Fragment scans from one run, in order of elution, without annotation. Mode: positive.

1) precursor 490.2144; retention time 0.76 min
88.0421 9
101.0689 12
129.0643 12
129.0990 8
141.1033 11
145.0577 13
145.0983 12
169.0976 23
171.0778 16
181.0627 12
185.0595 9
189.0860 24
194.1302 10
202.1143 9
203.1021 100
204.1025 16
216.0945 11
217.0818 98
218.0833 11
218.1241 11
226.0801 8
229.1135 10
229.1533 10
231.1236 13
244.0874 14
245.0758 9
274.1392 26
275.1409 18

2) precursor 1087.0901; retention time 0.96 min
120.0768 6
143.0233 7
166.0848 32
189.0705 4
295.1279 6
476.0715 6
672.6966 6
922.0108 100
922.2423 5
923.0099 28
923.9957 8
924.0474 4
925.0215 4

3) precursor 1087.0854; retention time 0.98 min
58.9617 7
166.0865 22
209.0907 7
260.1366 7
348.1254 7
350.1251 6
354.1504 6
365.1040 8
539.5822 7
655.6211 7
770.6908 7
922.0087 100
923.0104 24
924.0076 5

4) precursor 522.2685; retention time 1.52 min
84.0794 22
86.0983 17
112.0861 40
129.0672 15
147.1149 24
148.0573 15
156.0826 17
173.1259 37
178.0131 17
183.1501 23
201.1212 14
202.1198 16
225.1165 14
232.1531 19
235.0243 14
244.1653 59
244.1971 18
249.0822 15
262.0580 14
275.1472 21
276.1546 23
296.1564 14
323.0926 16
341.2193 100
357.0097 16
438.1924 14
472.0338 17
522.2686 49

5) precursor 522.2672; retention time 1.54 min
56.0585 16
80.0512 20
101.1031 17
130.0855 15
140.0930 15
147.1149 15
148.0548 14
181.1059 22
185.1302 15
187.1073 14
188.0684 25
189.0848 15
207.1208 18
209.1242 16
217.1030 17
227.1218 14
230.1433 17
238.0921 19
242.1140 15
244.1240 14
244.1662 36
259.1108 15
275.1507 29
292.1717 21
313.1121 15
341.2166 100
435.2346 22
469.5751 17

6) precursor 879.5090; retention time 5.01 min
84.0428 10
98.9221 10
223.1668 10
237.1248 10
244.1292 10
245.1059 15
246.1135 10
260.2040 10
300.1902 10
311.7518 9
344.1790 40
346.1958 10
353.2293 10
392.1778 9
428.7347 10
473.2741 100
474.2739 25
495.2637 10
552.3046 10
572.3439 11
572.4196 13
583.3113 10
634.8376 9
675.3655 10
714.3058 9
777.4553 10
807.1217 10
862.4720 10

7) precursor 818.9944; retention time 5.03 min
148.0569 8
211.1437 12
244.1282 8
251.1732 7
308.1990 7
311.1761 7
330.1949 9
342.1769 7
344.1794 9
345.1938 9
440.2496 8
473.2759 100
474.2768 35
475.2775 8
502.3582 7
519.9671 7
572.3441 19
573.3433 7
622.3570 9
628.3224 8
631.2808 7
680.5040 7
681.3704 7
764.4283 8
808.4827 7
809.4901 7
815.7625 8
816.9382 7

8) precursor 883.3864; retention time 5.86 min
134.0627 15
142.9497 8
186.1267 8
195.1232 10
234.1259 8
267.1897 8
287.1400 8
333.1967 10
372.0617 8
395.1796 9
414.2427 10
437.2437 8
453.1879 100
453.2756 10
454.1881 18
468.0208 8
473.3083 8
475.0485 9
553.3051 10
601.0007 8
601.2737 8
610.3893 12
620.7321 9
633.1810 10
693.3480 11
736.0723 11
819.0656 10
858.5302 11

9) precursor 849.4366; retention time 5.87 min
119.0846 14
220.9687 12
221.1047 11
229.1158 11
237.1408 12
283.1186 12
287.1198 9
316.9789 10
320.0550 11
373.0172 11
373.1669 11
399.8287 10
419.2411 59
419.3035 10
422.8402 11
453.1883 100
453.2508 10
454.1918 16
455.1907 10
471.1871 10
472.1240 13
483.8936 10
519.3650 12
541.4035 11
584.2374 10
652.7131 9
666.6623 10
730.4578 10

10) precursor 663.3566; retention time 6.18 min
109.1028 6
135.0815 12
139.0573 5
155.1923 5
197.1474 5
219.0611 5
224.9405 5
296.9684 6
300.2525 6
300.2938 5
318.2617 6
336.0079 5
349.0204 5
371.9470 5
378.1066 6
391.9066 5
400.0079 5
426.9382 5
437.0612 6
437.1930 47
438.1978 9
439.2057 6
464.2442 6
493.2598 7
520.2311 5
532.2841 5
540.3174 5
663.3576 100

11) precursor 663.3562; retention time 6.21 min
101.0968 5
135.0795 6
137.1297 8
151.1008 6
169.1245 5
209.1201 9
227.0948 7
289.7935 6
291.9837 5
300.2587 5
305.8859 5
315.9776 6
321.1686 5
360.1898 5
366.1071 5
379.2508 6
437.1924 27
437.2763 6
439.1781 5
442.9021 6
484.1684 5
491.2057 5
517.5672 6
525.0746 6
565.3588 6
583.8666 5
615.1076 5
663.3595 100

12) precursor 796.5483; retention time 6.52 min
117.0971 55
173.0928 50
191.0872 59
269.0353 52
288.3033 62
323.1539 41
337.1052 45
380.0918 37
413.1831 41
419.7064 58
423.1753 46
427.1431 37
438.1918 53
461.1434 37
467.1479 42
513.1676 39
516.2504 81
535.2457 41
538.2532 39
565.3972 52
610.9197 38
703.2709 51
720.3755 41
730.2640 46
731.0540 37
733.2324 38
794.3536 81
796.5472 100

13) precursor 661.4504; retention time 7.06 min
129.1055 13
136.0589 14
154.0354 12
169.0162 13
181.1191 10
197.1334 11
245.1267 11
277.1233 18
286.1843 12
314.3267 12
378.1182 10
386.9128 10
404.2135 11
418.0062 13
418.8886 13
470.8552 10
477.2698 10
487.0345 10
488.2153 10
501.0633 10
515.2598 10
523.1097 10
533.1558 12
603.1766 10
604.3245 13
647.4929 11
659.3430 10
661.4538 100

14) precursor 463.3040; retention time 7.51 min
47.0275 13
101.0669 14
120.0802 16
122.9839 10
127.0402 14
127.0738 11
140.0763 14
169.0160 14
175.0324 15
191.0047 14
212.9284 11
222.2767 15
290.1559 14
312.8372 15
338.0585 11
344.8912 12
345.2051 12
349.1462 15
353.0612 10
353.9769 11
358.1971 12
371.1227 12
375.0893 10
378.1912 13
406.2580 11
461.3139 12
461.3782 10
463.3010 100

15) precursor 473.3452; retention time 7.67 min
100.9113 7
109.0634 6
134.0652 8
145.0084 11
164.9371 9
173.1296 8
216.1287 6
219.1759 8
235.1066 6
244.0915 6
249.1207 7
252.0725 6
267.1185 7
270.9793 8
271.0546 6
292.9840 7
321.2300 8
350.2918 9
358.1337 11
364.1442 9
374.1588 7
407.2569 6
412.2560 8
413.2443 6
414.2552 16
415.2147 6
449.2179 8
473.3428 100

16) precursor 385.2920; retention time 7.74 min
95.0867 4
109.0072 3
138.1373 4
141.0686 4
165.0875 3
170.9599 3
179.0754 4
225.1728 4
235.1154 4
236.1346 3
254.0708 4
256.1028 4
268.2630 4
284.2670 4
293.2253 3
324.3239 16
324.3745 5
325.3508 3
326.3412 4
327.0886 3
327.1138 4
343.3387 3
345.2199 5
347.2729 4
354.3585 3
362.2229 3
383.3076 3
385.2918 100

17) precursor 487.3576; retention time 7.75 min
105.0851 18
124.1086 14
140.0622 12
143.0376 15
147.1200 21
150.0277 14
151.0106 15
161.1345 14
164.9276 21
177.0847 15
193.0874 16
203.1062 11
211.1251 12
242.9712 12
247.1975 12
274.1032 11
282.7741 14
293.9951 13
313.0412 12
341.3157 11
345.2421 11
350.9203 13
375.1899 12
376.1913 13
430.3002 11
431.2327 13
485.8238 12
487.3607 100

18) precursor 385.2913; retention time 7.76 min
95.0828 5
101.0210 7
103.9734 5
113.0942 10
115.0368 7
123.1162 6
130.9961 5
170.0048 5
183.0369 5
202.0451 9
208.1805 6
232.0074 6
252.9851 5
260.0661 5
273.1036 7
299.2334 4
312.8654 6
324.0433 6
324.3239 27
324.7947 11
325.2970 10
325.3264 7
325.6808 4
325.7704 6
328.0781 7
385.2944 100

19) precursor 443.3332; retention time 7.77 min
95.0847 10
102.0867 9
124.1174 11
128.1270 11
129.0309 10
162.0555 13
165.0849 23
175.0369 9
179.0993 13
181.1180 12
194.1216 9
211.1626 9
212.1199 9
267.7065 9
270.0568 9
283.2610 16
284.2686 24
297.0092 10
301.2886 12
340.3183 10
341.2166 11
341.3075 10
341.3281 12
358.3138 10
369.1989 14
399.2484 11
406.9996 9
443.3343 100

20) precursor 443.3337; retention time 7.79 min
104.1031 15
105.0708 12
111.0821 13
141.1253 12
149.0965 13
165.0887 28
177.0910 16
180.0957 16
181.1185 13
197.1220 16
261.1508 14
283.1553 13
283.2617 19
284.2602 11
297.1976 23
299.1886 19
300.2905 13
301.2898 14
310.9309 11
329.1303 13
340.3283 11
341.3256 11
341.7051 13
350.0011 12
350.2764 17
354.2201 12
375.1779 16
443.3368 100

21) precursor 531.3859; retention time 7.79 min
93.9618 10
133.1023 8
133.9844 7
171.7901 9
173.0587 9
189.1246 10
202.1073 9
219.1108 8
222.1107 7
223.0390 9
226.9572 8
230.1549 9
237.1376 8
239.1347 7
251.2049 7
254.9112 9
265.1755 11
280.1559 8
285.9117 10
326.3196 7
329.1159 9
365.2066 9
376.2606 9
381.3058 10
414.2708 9
443.0908 8
513.3612 10
531.3865 100

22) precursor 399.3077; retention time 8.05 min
90.0533 11
135.0130 8
140.9580 14
164.9347 8
176.0639 7
190.1462 10
194.9903 12
195.0569 9
199.0614 7
202.1021 7
211.0909 11
212.0972 12
223.0366 13
238.9263 8
241.7678 7
254.2806 8
283.2683 9
284.2878 8
285.1044 9
286.2587 10
290.1329 12
295.1866 11
311.2998 8
360.4212 7
366.4128 10
394.4496 7
397.2365 21
399.3064 100

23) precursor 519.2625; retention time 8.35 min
135.0266 14
163.0912 14
176.0609 11
177.0938 14
185.7771 11
235.1278 11
251.0476 11
251.0885 13
255.0415 10
262.1768 11
263.1982 10
272.0601 13
273.2188 12
291.1899 10
293.0382 11
296.1158 11
302.8172 11
304.1990 10
305.2401 12
308.1087 10
342.3267 9
363.1672 19
405.2382 13
414.3803 11
463.2251 10
517.3393 11
517.3747 13
519.2617 100

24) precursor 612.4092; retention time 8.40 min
99.0764 13
103.1239 15
115.0775 14
117.0972 13
135.0047 11
140.0648 15
157.1007 18
158.1058 12
175.1334 16
186.1257 15
188.0683 13
215.1541 14
244.1753 14
273.2025 11
274.1825 12
292.2290 14
303.2049 16
314.1505 10
350.1652 13
351.0995 12
365.1690 11
390.2594 12
396.9760 12
443.2337 14
497.2704 19
519.2594 14
610.3264 10
612.4012 100

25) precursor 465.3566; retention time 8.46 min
80.9483 13
97.1017 15
102.0897 13
123.1119 12
128.1001 15
137.0672 14
158.0983 13
184.9632 12
193.1567 11
195.0984 15
199.8277 13
201.7742 11
226.0510 11
272.0897 12
311.2906 52
312.2999 10
328.3190 12
353.2264 10
353.2596 10
362.1174 14
368.3487 42
368.4129 10
371.2074 10
389.2939 14
412.4041 14
448.0430 12
462.3443 11
465.3524 100

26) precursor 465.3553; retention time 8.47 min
85.0631 14
97.0901 16
102.0917 19
111.0426 9
113.1347 9
183.2069 9
187.0667 11
195.1237 11
205.1603 9
237.0036 10
238.1036 8
248.1774 13
283.1494 13
287.0027 8
293.1784 9
311.2943 41
326.8415 11
328.3291 20
337.0916 13
355.2695 11
368.3492 29
368.4287 14
374.1862 10
379.3220 11
395.3663 9
406.3834 10
463.2389 11
465.3551 100

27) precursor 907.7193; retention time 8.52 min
141.0263 7
145.0801 8
264.7551 7
321.7717 7
348.9646 7
361.7731 8
396.8374 9
398.0620 7
406.3425 8
417.1774 9
451.7197 8
455.2545 8
465.3544 100
465.4613 7
466.3590 49
467.3643 7
493.2753 8
497.2836 8
513.2762 7
523.9465 8
527.2599 7
534.3360 8
536.3875 8
619.1485 7
679.4347 14
680.4244 10
692.5372 7
905.4719 14

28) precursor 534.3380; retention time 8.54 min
184.0737 7
222.1103 12
255.2127 8
278.1596 9
285.1389 8
302.0596 8
307.1100 9
353.7972 9
360.2202 9
362.1962 10
363.1757 8
415.1247 7
422.2144 65
422.2853 11
423.2173 13
424.2184 9
466.3917 8
472.3308 8
475.3210 11
478.2787 12
478.3118 9
479.2732 10
493.3098 9
495.3695 7
497.3094 9
497.3714 7
531.3066 7
534.3372 100

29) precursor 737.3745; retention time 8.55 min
49.8959 10
80.9518 14
95.0866 10
118.0454 11
173.1345 11
177.1147 9
231.1118 12
244.1189 11
247.0766 10
267.1245 11
293.0549 9
299.2572 9
323.1833 10
325.2215 10
385.2325 10
446.4866 11
465.3536 10
465.4348 10
519.2602 11
523.5635 9
528.3094 12
533.4624 10
679.4153 100
679.5502 10
680.4151 56
681.4205 18
735.4404 10
735.5145 20

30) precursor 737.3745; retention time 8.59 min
125.1338 10
137.1437 9
158.9740 8
175.1387 11
195.1479 8
267.2577 9
285.9014 8
287.1936 8
311.1866 15
346.3027 9
403.2940 14
421.2529 8
429.2320 8
462.2836 11
465.3619 15
514.2440 8
535.4293 8
551.4822 16
565.5151 18
565.9215 8
566.5229 15
592.5399 8
679.4193 100
679.9025 8
680.4194 47
680.4913 9
681.4217 14
735.4401 8

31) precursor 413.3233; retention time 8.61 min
71.9352 8
77.0386 7
84.0793 13
100.0384 8
101.0550 10
102.0531 14
118.0499 9
123.0788 11
128.1068 7
142.9687 6
148.0958 8
163.1470 9
172.0595 11
225.1580 8
248.2050 8
248.8287 7
266.0796 7
284.1810 7
287.2007 7
299.2592 10
301.2555 7
313.2662 6
342.3303 10
369.3021 9
372.1576 7
386.3183 7
411.3023 7
413.3230 100

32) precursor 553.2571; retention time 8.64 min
100.0505 16
125.1319 12
132.1022 18
133.0888 13
140.0672 14
149.1308 14
153.0551 13
158.0709 13
174.1094 12
176.0691 11
188.9856 16
202.1162 13
220.1290 14
242.8477 12
260.2013 12
263.0760 15
266.0962 13
266.1351 21
267.0439 11
299.2546 14
306.1059 12
355.1980 15
396.9605 13
419.1861 12
421.2631 14
465.4146 12
550.6201 14
553.2559 100

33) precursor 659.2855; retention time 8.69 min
106.9663 10
114.8430 8
136.0589 7
150.0887 7
163.1191 8
177.0568 7
181.0790 8
182.9859 7
244.1845 6
251.1862 8
263.1305 10
321.2975 6
323.1919 6
337.0179 7
380.2820 6
397.9192 7
400.7635 8
404.7411 8
450.7357 7
519.2628 6
527.1503 6
626.4561 8
639.1077 7
639.2937 9
640.3168 7
656.5089 6
657.4105 7
659.2880 100

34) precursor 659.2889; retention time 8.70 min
118.0847 10
121.0737 11
147.0721 9
161.0163 11
220.1336 9
267.1155 14
277.2163 12
277.9284 10
283.1158 9
284.8109 10
293.1681 11
311.8156 10
313.1053 10
323.9510 11
364.0042 8
366.7287 10
368.3522 9
379.2676 12
380.0190 10
386.7998 9
416.3014 8
423.2703 8
582.2393 8
583.2651 11
618.4669 9
638.3048 8
656.5138 12
659.2885 100

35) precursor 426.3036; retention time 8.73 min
80.0672 51
84.0829 63
95.0879 70
117.0693 46
129.1003 89
130.0877 86
140.0695 58
168.1142 45
184.8923 46
186.1133 47
193.1153 54
203.0979 47
204.1276 54
214.1750 62
215.1769 47
274.1924 54
279.1623 68
283.1021 49
284.0852 53
298.0313 54
299.2572 67
301.0797 45
301.2557 47
316.2081 49
327.2544 48
412.3273 46
423.2371 53
424.2723 100

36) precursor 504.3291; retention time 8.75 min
150.1204 13
175.0329 13
179.0702 12
181.1211 18
184.8890 17
190.1243 15
207.1007 12
208.1310 35
209.1168 14
234.1109 13
236.1274 22
237.1316 17
247.0953 20
249.1083 13
254.1370 25
255.1390 22
300.9866 13
332.1843 34
345.7856 12
391.1848 15
392.2059 30
393.2030 15
443.2942 15
444.3043 55
445.3061 27
446.3173 17
502.3129 30
504.3264 100

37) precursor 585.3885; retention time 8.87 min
121.0276 15
160.1270 18
188.1366 14
206.1293 16
215.1152 14
216.1404 19
224.1422 30
232.1329 20
251.1381 20
252.8780 14
260.1274 21
264.1313 17
278.1335 19
280.1595 15
298.1602 14
300.1251 14
312.0295 14
317.1845 24
335.1927 34
421.2585 100
422.2553 40
423.1023 17
468.3123 15
522.4124 17
528.3368 19
529.3666 14
583.3889 22
585.3891 19

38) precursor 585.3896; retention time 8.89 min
163.1161 21
185.0762 12
204.1364 12
205.1813 15
214.1258 11
216.1377 12
223.1405 15
227.1225 17
227.1974 12
260.1277 17
271.1776 18
278.1405 13
280.1500 20
281.1393 21
289.2062 12
302.2230 13
308.2034 13
335.2004 21
354.2246 12
382.2312 14
391.2601 19
415.0693 13
421.2562 100
422.2542 40
523.2149 13
525.4089 13
583.3740 21
585.3890 31

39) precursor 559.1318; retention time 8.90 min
101.0692 7
134.9645 7
166.0856 12
177.0809 9
181.9443 8
224.0591 8
240.8507 8
244.1725 7
277.7263 9
281.0424 8
281.1424 8
301.2112 7
323.1179 7
335.2270 14
353.1629 7
357.0800 11
358.0658 8
372.1008 11
373.1040 8
373.3251 7
383.1373 8
416.9831 7
419.2668 8
422.8328 8
431.0934 8
518.0439 7
557.3020 10
559.1324 100

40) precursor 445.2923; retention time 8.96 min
129.1011 6
155.1032 7
179.1423 6
184.9842 6
209.1170 6
214.7982 5
220.2692 5
242.1450 9
249.1176 6
249.1490 7
276.0927 5
277.1022 10
278.2266 8
295.2261 6
312.8766 6
331.1827 5
333.0847 5
333.1633 22
360.1872 5
367.1931 5
378.9268 5
389.2286 13
390.2324 6
391.2382 6
399.2357 5
406.3349 5
416.1512 5
445.2925 100

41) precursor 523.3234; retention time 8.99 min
102.0910 18
109.0635 15
124.1089 12
140.0641 20
150.0841 14
163.1423 15
176.1035 17
190.1188 12
192.1375 18
192.1747 11
219.1349 14
226.9937 14
227.1315 11
246.1927 11
259.9962 12
263.1052 13
271.1595 11
283.2597 13
287.1440 14
287.9193 11
323.2573 16
383.2463 11
391.1794 11
411.1957 15
467.2866 11
507.2998 13
521.3093 29
523.3248 100

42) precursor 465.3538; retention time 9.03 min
79.0565 7
83.0472 7
118.0910 6
128.9497 8
133.0657 9
136.1192 6
145.1017 7
149.0239 7
149.0918 7
161.0867 8
163.1166 7
163.1420 8
190.1185 12
192.1165 9
205.0261 8
205.1941 6
221.0841 6
228.0099 7
232.1312 6
237.1216 7
264.2346 7
265.1828 8
307.2161 6
351.1852 6
353.2376 12
365.2678 6
462.3699 7
465.3538 100

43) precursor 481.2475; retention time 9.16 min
90.0456 10
117.0714 10
131.0832 11
157.0152 12
157.0925 12
175.0363 10
176.0662 9
184.8866 9
184.9191 12
185.0975 11
185.8963 11
193.1096 12
213.1200 11
219.1227 10
246.8820 10
253.0674 9
270.8318 9
272.1551 12
275.0718 10
276.0783 10
282.1795 12
283.0885 9
284.8305 9
341.1837 9
384.9325 9
425.1873 10
479.3310 22
481.2488 100

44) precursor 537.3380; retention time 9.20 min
111.1177 12
126.8788 15
130.0762 15
134.0948 12
139.0657 13
145.1039 12
149.0552 13
155.1400 16
163.1113 12
181.1296 14
193.0458 20
208.1316 12
209.1308 12
236.1203 19
237.1311 14
254.1383 20
256.2650 12
264.1243 13
268.8591 13
282.2845 16
286.1368 13
387.0764 12
423.2015 23
425.2111 30
477.3273 16
481.2592 12
535.3254 18
537.3362 100

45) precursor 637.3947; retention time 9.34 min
107.0522 19
110.0602 18
110.1040 15
124.8808 14
137.0650 16
186.1135 14
193.0874 15
211.0610 15
211.0951 100
237.1106 15
251.0914 15
255.2388 17
260.1609 16
271.1178 23
294.2412 16
334.1574 19
335.2689 15
337.1972 17
353.1201 22
364.8846 15
395.1289 15
454.3648 15
465.2484 15
554.4663 15
577.3784 17
635.3817 46
635.4454 17
637.3932 59

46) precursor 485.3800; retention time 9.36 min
118.0802 8
162.0469 9
171.0849 11
176.0689 7
184.8840 8
200.8602 8
203.1092 8
225.1193 8
249.1832 9
261.9966 7
273.8665 9
313.2772 9
340.6846 7
342.3083 6
348.2556 8
352.8037 6
371.2264 7
383.2379 7
416.3291 7
423.8875 8
459.3568 6
462.8700 6
463.7558 7
468.3349 9
482.2247 9
482.4343 9
483.3080 7
485.3833 100

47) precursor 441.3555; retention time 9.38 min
93.0777 6
96.9178 5
107.9659 7
136.0822 5
139.0738 5
168.8924 7
171.1137 5
172.1111 5
184.8829 11
184.9734 4
186.1165 6
204.9865 5
215.1800 5
217.1529 5
231.0671 6
236.9422 5
275.2668 4
277.1268 5
299.2546 6
310.3149 4
315.1840 5
321.2088 4
336.3180 4
347.2921 4
399.2298 6
421.2522 5
439.2420 7
441.3536 100

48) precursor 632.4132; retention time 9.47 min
88.9173 5
107.9657 4
181.0441 5
181.0842 4
244.1291 7
246.1526 7
251.0938 5
262.1480 4
266.1439 6
270.9266 4
280.1573 4
290.1400 4
292.1540 4
293.1706 16
294.1746 5
308.1510 14
315.2646 4
352.1746 4
362.1927 6
460.2651 8
466.4179 4
516.3171 5
519.2969 4
520.2906 4
572.3929 18
573.3917 6
630.4042 6
632.4143 100

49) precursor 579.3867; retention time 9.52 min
87.0452 12
95.0867 11
97.1036 12
184.9028 10
186.1240 16
216.1460 10
222.1523 10
241.0693 14
282.8210 10
284.8036 11
297.9110 12
306.1924 12
342.3193 11
343.1289 13
355.1300 10
389.6860 15
421.2474 10
449.2462 18
450.2587 10
465.2481 23
467.2517 13
496.3910 11
518.3643 10
539.3278 19
560.5438 11
576.3885 13
577.3694 47
579.3859 100

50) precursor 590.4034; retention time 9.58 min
168.0587 11
177.0888 24
208.1175 10
249.1204 11
278.1765 15
284.1029 13
290.2082 12
309.3242 11
313.2102 13
327.3521 13
346.2706 11
363.0067 11
366.1402 13
367.1491 12
383.9074 11
419.2437 11
459.3225 15
460.3372 11
478.2777 18
478.3428 11
479.2685 12
480.2820 13
499.3913 14
578.6004 12
587.4545 11
588.4061 13
588.5458 14
590.4005 100

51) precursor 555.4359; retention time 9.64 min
69.0463 9
132.0197 8
150.1241 11
175.0764 14
177.0876 10
179.0690 10
181.1230 22
182.1270 11
186.2297 10
197.0816 11
199.1255 11
206.1159 14
208.1316 35
234.1071 20
236.1276 100
237.1273 33
252.1256 17
254.1366 16
274.1035 8
334.1273 19
443.2780 9
446.2481 40
447.2552 9
448.2748 15
514.3480 9
552.3228 9
553.3184 10
553.3672 9

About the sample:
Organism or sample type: Staphylococcus aureus
Instrument: maXis
Preparation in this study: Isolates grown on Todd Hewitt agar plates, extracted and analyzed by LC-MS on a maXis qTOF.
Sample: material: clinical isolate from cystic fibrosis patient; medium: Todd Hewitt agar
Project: CF Strains Todd Hewitt Agar
Accession: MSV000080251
